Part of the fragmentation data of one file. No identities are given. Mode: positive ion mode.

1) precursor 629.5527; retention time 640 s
611.5925 6
281.2680 6
280.2634 17
265.2723 7
264.2687 10
263.2565 62
262.2531 100
251.2566 6
250.2537 9
121.1014 4
95.0856 3
81.0701 3
67.0546 2

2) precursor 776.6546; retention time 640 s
635.5861 6
184.0735 100

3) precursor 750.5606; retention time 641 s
88.1122 100

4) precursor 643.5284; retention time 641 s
643.5245 100
280.1664 5
255.0205 5
159.9433 4
96.9970 4
56.9027 3

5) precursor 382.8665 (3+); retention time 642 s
382.8655 3
364.8541 5
346.8460 4
284.8890 100
266.8786 39
262.9070 17
244.8960 6
164.9302 64
142.9482 9

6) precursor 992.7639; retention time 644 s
668.6550 39
650.6401 100
446.3599 11
406.7184 11
300.2914 14
141.1205 9
118.1608 9

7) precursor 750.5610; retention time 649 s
544.0372 2
503.0351 2
378.4471 2
88.1122 100

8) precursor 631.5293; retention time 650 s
631.5265 100
262.2538 11
258.2846 7
87.9753 7

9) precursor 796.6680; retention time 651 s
391.3197 16
359.2993 9
328.0631 9
264.2673 28
250.2538 10
184.0737 100
145.8246 10
116.8726 8
112.8972 8
83.9398 8
59.0496 8
57.9229 7

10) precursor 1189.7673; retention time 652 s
1049.2814 8
851.4751 23
665.8640 5
613.2497 33
577.5192 62
474.9814 6
423.9820 6
339.2901 32
274.9700 100
256.9600 6
187.1562 6

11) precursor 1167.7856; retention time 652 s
926.7510 4
825.3917 5
806.5626 4
707.9239 4
577.6581 4
577.5193 95
577.4363 6
339.2896 100
296.0642 4
265.2522 4
194.1626 3
123.1166 5
95.0856 6
83.0855 5

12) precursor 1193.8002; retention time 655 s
795.9396 4
603.5339 77
551.1185 5
530.8493 4
428.2965 4
339.2897 100
281.2304 5
265.2514 6
220.1518 4
152.9800 5
121.1411 4
109.1012 5
105.9150 4
95.0859 4
83.0854 5

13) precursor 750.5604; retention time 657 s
88.1122 100

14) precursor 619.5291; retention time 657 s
619.5286 100
521.8605 6
448.4642 7
370.1234 6
181.2094 6
85.0132 6
78.9822 5

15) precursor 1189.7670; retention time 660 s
1189.7650 12
613.2521 100
595.2413 12
587.2332 6
577.5211 22
441.2365 7
349.0059 3
339.2893 22
274.9692 19
256.9582 10

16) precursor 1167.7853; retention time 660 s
603.5383 6
577.5198 100
339.2891 15
265.2531 6
109.1011 5
95.0856 6

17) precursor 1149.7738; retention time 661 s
603.5316 5
577.5197 100
339.2893 4
265.2527 11
239.2366 3
109.1011 3
95.0857 6
81.0702 3

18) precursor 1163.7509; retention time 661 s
1163.7456 12
741.5240 9
677.5997 8
587.2384 100
577.5253 10
313.2726 8
274.9702 9
274.7863 8
256.9583 11

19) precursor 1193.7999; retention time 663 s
603.5355 100
339.2891 22
265.2529 8
135.1174 2
95.0859 4
83.0858 2

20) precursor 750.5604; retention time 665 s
269.1454 2
88.1122 100

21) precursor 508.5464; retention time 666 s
508.5451 100
406.8112 2
367.3194 3
319.2651 2

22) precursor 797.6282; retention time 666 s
797.6193 100
515.3681 19
494.7890 17
247.9389 17
190.2239 17

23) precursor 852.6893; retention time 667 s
852.6926 71
406.4303 12
248.4115 12
238.6937 12
229.5565 10
184.0738 100
157.7012 9
113.1652 9
91.3662 25
87.1282 10
81.2963 9
72.5856 9
72.5559 12
60.4270 9

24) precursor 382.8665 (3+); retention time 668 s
382.8646 3
364.8554 7
346.8440 4
284.8890 100
266.8786 46
262.9069 18
244.8967 7
164.9302 74
142.9481 9

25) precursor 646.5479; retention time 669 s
646.5461 100
591.3909 8
441.2918 32
429.5161 4
398.8622 4
347.1771 7
262.2519 5
121.0229 4
113.1031 5
76.9798 3

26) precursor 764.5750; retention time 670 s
164.0954 5
142.0305 6
102.1279 100
92.0599 4

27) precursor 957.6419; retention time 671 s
837.6864 72
778.6083 100
709.0270 10
680.9776 11
654.6179 65
638.0717 10
256.1721 9
86.0966 11

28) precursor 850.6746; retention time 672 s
850.6750 100
760.0025 3
743.3274 3
385.4232 2
219.1542 2

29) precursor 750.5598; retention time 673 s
709.3752 7
102.1276 3
88.1122 100

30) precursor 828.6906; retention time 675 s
680.1641 6
648.6246 8
646.1956 6
630.6178 12
387.9021 7
282.2793 7
264.2692 51
184.0737 100
139.9399 5
134.1082 5

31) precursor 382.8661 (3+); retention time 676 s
382.8672 3
364.8561 4
346.8454 4
284.8890 100
266.8784 50
262.9069 16
244.8957 7
164.9302 69
142.9484 7

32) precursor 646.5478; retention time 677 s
646.5461 100
530.7355 7
441.2935 12
388.4121 6
348.9296 5
278.7030 6
242.8489 5
119.9409 6
57.0862 5

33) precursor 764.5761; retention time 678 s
502.7662 5
118.0332 3
102.1279 100
90.8964 4
54.0767 4

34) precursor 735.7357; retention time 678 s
626.5466 3
587.4573 3
544.3442 3
118.8630 3
103.9165 3
88.1122 100

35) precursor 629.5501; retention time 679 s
629.5486 100
403.8218 5
282.2773 5
264.2689 43
252.2684 8
236.2020 4
164.9011 4
128.0257 5

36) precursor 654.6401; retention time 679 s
636.6331 100
452.2915 10
300.2899 17
282.2805 11
264.2679 13
243.9206 11
130.1209 9
116.8598 9
67.0736 9
60.0447 40

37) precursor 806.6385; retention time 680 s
612.6069 31
304.0496 7
279.7365 6
264.2687 35
223.7993 7
219.1052 8
195.0363 100
116.9678 10
113.8464 6

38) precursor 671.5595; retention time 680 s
287.1640 100
129.0386 88
52.9621 68

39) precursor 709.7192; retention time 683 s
682.9226 3
608.3942 4
88.1123 100
54.9996 2
52.0252 2

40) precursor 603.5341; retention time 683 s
603.5325 100
406.8113 11
264.2686 32
236.2380 7
234.2586 7
222.9916 5
189.0270 5
186.0455 6
180.8459 6
58.0515 5

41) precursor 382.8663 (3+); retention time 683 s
382.8663 3
364.8560 6
346.8443 5
284.8890 100
266.8784 47
262.9072 18
244.8965 6
164.9302 67
142.9481 9

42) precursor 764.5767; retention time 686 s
474.5433 4
412.8264 6
351.9986 6
250.8548 4
102.1278 100
97.8715 4

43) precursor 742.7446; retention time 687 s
736.6890 14
668.1415 17
546.7890 98
538.8236 13
528.7804 100
510.7682 28
492.7587 15
408.8101 13
307.1636 13
231.1459 15
152.0641 14
77.9093 11
59.0495 12

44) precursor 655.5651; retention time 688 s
655.5632 100
541.1855 3
448.9758 3
413.3020 3
354.8008 3
253.0035 3
59.0496 3

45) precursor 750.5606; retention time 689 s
640.4249 2
612.5997 2
88.1122 100
59.0495 2

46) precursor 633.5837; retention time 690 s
393.3364 98
391.3198 99
363.7191 47
317.2832 84
299.2753 64
273.9901 50
265.2722 53
219.2107 48
117.0209 48
109.1011 54
85.1016 63
83.0856 43
71.0858 100
57.0341 42

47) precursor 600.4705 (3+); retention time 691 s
1586.1842 4
614.5267 3
600.4711 4
415.2538 35
404.8480 100
386.8373 28
327.2009 3
284.8879 5
185.1001 2
177.1120 10
175.0978 2
164.9301 3
133.0856 13

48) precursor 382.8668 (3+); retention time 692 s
382.8653 3
364.8549 5
346.8447 5
284.8890 100
266.8785 44
262.9067 17
244.8962 7
164.9302 67
142.9481 7

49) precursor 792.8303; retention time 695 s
705.7167 10
616.8853 9
557.5521 7
523.2296 6
399.7869 6
396.8089 6
394.2127 5
301.1223 5
116.8420 5
88.1122 100
67.9583 5

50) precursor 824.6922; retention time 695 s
242.0462 4
184.0735 100
103.8973 3
87.9825 3

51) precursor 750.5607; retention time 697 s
548.8422 2
469.4401 2
454.2862 2
188.0715 2
128.1237 2
88.1122 100

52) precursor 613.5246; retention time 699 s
524.7772 5
350.3749 4
324.0446 4
321.9780 4
292.8898 5
247.0342 4
161.0264 5
143.0163 100
115.0215 19
89.0057 15
83.0956 3
55.0182 19

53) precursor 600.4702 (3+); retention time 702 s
823.1094 3
732.9127 4
600.4729 4
585.5329 3
466.7967 3
415.2551 26
404.8477 100
386.8378 38
382.8667 3
368.8298 3
284.8893 12
221.1396 3
177.1123 12
164.9307 3
133.0855 15

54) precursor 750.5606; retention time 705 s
733.2889 2
535.8234 2
335.3890 2
260.0868 3
88.1122 100

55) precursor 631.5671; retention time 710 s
631.5648 100
495.7969 6
254.8129 6
137.0515 5
124.0319 6

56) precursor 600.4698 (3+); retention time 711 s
1503.1844 3
707.0758 3
600.4707 11
489.1171 2
480.1531 2
444.4236 2
415.2989 2
415.2525 31
404.8481 100
386.8385 28
341.6885 2
327.9766 2
292.6960 2
287.5873 2
284.8907 5
177.1122 10
133.0859 18

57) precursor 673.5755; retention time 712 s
673.5737 100
456.2841 6
283.1511 10
235.0868 6
207.0997 11
99.9957 7
59.0493 9

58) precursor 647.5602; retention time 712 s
647.5579 100
441.2924 23
175.1128 3
148.1707 3
68.9956 3
64.0306 3

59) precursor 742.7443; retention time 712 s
546.7879 78
528.7772 100
510.7648 21
452.3363 10
426.8302 15
389.9039 10

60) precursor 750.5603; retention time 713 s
365.3723 2
88.1122 100

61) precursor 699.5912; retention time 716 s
699.5875 100
328.1203 7
175.0883 8
131.8897 7

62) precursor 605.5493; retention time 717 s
605.5489 100
141.8819 1

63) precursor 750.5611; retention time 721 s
669.9667 2
88.1122 100

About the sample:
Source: Homo sapiens
Instrument: Thermo Q Exactive Orbitrap
Run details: extract: butanol-methanol (1:1); strain: LNCaP AI; material: LNCaP AI cells; method: positive polarity, reversed-phase C18; chromatography: Reversed phase; Acquity CSH C18 (100 x 2.1mm, 1.7um)
Dataset: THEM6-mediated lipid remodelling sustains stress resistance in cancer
